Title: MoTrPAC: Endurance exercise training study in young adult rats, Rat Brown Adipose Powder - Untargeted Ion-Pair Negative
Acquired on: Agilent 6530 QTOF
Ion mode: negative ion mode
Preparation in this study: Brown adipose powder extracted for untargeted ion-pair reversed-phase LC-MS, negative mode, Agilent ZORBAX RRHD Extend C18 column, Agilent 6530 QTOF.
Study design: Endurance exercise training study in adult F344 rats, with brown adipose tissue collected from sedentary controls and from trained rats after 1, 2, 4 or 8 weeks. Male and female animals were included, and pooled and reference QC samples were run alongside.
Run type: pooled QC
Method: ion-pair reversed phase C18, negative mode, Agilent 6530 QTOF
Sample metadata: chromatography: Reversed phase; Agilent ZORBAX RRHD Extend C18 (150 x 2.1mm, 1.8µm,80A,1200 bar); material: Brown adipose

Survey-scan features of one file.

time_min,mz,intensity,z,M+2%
2.39,110.025,3.5e3,-,-
2.39,760.368,3.5e3,-,-
2.39,594.233,3.4e3,-,-
2.39,471.165,3.3e3,-,-
2.39,466.256,3.3e3,-,-
2.39,215.066,3.2e3,-,-
2.39,459.230,2.9e3,-,-
2.39,276.026,2.7e3,-,-
2.39,830.420,2.6e3,-,-
2.39,588.320,2.6e3,-,-
2.39,694.206,2.5e3,-,-
2.39,765.376,2.5e3,-,-
2.39,665.304,2.4e3,-,-
2.39,760.456,2.4e3,-,-
2.39,901.493,2.4e3,-,-
2.39,523.264,2.4e3,-,-
2.39,701.335,2.4e3,-,-
2.39,620.223,2.4e3,-,-
2.39,753.328,2.3e3,-,-
2.39,617.326,2.3e3,-,-
2.39,614.201,2.3e3,-,-
2.39,824.399,2.3e3,-,-
2.39,621.330,2.2e3,-,-
2.39,753.233,2.2e3,-,-
2.39,573.211,2.2e3,-,-
2.39,541.235,2.2e3,-,-
2.39,919.466,2.2e3,-,-
2.39,390.054,2.1e3,-,-
2.39,435.040,2.1e3,-,-
2.40,402.159,8.3e3,-,-
2.40,277.084,7.1e3,-,-
2.40,423.085,5.7e3,1,-
2.40,115.921,5.1e3,-,-
2.40,270.005,3.9e3,-,-
2.40,377.208,3.3e3,-,-
2.40,436.182,3.1e3,-,-
2.40,612.204,3.0e3,-,-
2.40,131.946,3.0e3,-,-
2.40,462.139,2.9e3,-,-
2.40,430.084,2.6e3,-,-
2.40,589.258,2.6e3,-,-
2.40,694.308,2.5e3,-,-
2.40,448.137,2.3e3,-,-
2.40,569.188,2.3e3,-,-
2.40,432.031,2.2e3,-,-
2.40,848.393,2.2e3,-,-
2.40,836.439,2.1e3,-,-
2.40,777.320,2.1e3,-,-
2.42,396.139,7.2e3,1,-
2.42,100.934,6.0e3,-,-
2.42,306.053,5.3e3,-,-
2.42,523.158,4.2e3,-,-
2.42,594.228,3.0e3,-,-
2.42,436.094,2.9e3,-,-
2.42,771.299,2.5e3,-,-
2.44,541.131,4.3e3,-,-
2.44,611.177,3.0e3,-,-
2.44,464.039,2.8e3,-,-
2.44,523.059,2.7e3,-,-
2.44,416.018,2.5e3,-,-
2.44,544.141,2.3e3,-,-
2.44,605.163,2.3e3,-,-
2.44,705.135,2.2e3,-,-
2.45,370.080,7.2e3,-,-
2.45,487.132,6.0e3,-,-
2.45,470.057,5.7e3,-,-
2.45,388.053,4.2e3,-,-
2.45,534.085,3.2e3,-,-
2.45,528.067,2.8e3,-,-
2.45,478.143,2.8e3,-,-
2.45,131.916,2.4e3,-,-
2.45,303.082,2.4e3,-,-
2.45,200.057,2.2e3,-,-
2.45,446.067,2.1e3,-,-
2.47,359.003,1.0e4,1,95
2.47,325.065,1.0e4,1,-
2.47,452.084,5.7e3,-,-
2.47,458.103,4.4e3,-,-
2.47,401.051,3.7e3,-,-
2.47,111.021,3.5e3,-,-
2.47,546.040,2.8e3,-,-
2.47,634.063,2.6e3,-,-
2.47,134.047,2.4e3,-,-
2.47,628.041,2.3e3,-,-
2.47,540.102,2.2e3,-,-
2.49,441.007,3.9e3,-,-
2.49,423.031,2.8e3,-,-
2.49,143.992,2.6e3,-,-
2.49,382.980,2.4e3,-,-
2.50,373.994,2.3e3,-,-
2.50,494.071,2.1e3,-,-
2.52,267.935,3.0e3,-,-
2.52,374.926,2.1e3,-,-
2.54,206.011,3.5e3,-,-
2.54,656.954,2.1e3,-,-
2.54,632.956,2.1e3,-,-
2.55,216.854,9.0e3,-,-
2.55,463.012,4.6e3,-,-
2.55,456.995,4.1e3,-,-
2.55,558.965,3.0e3,-,-
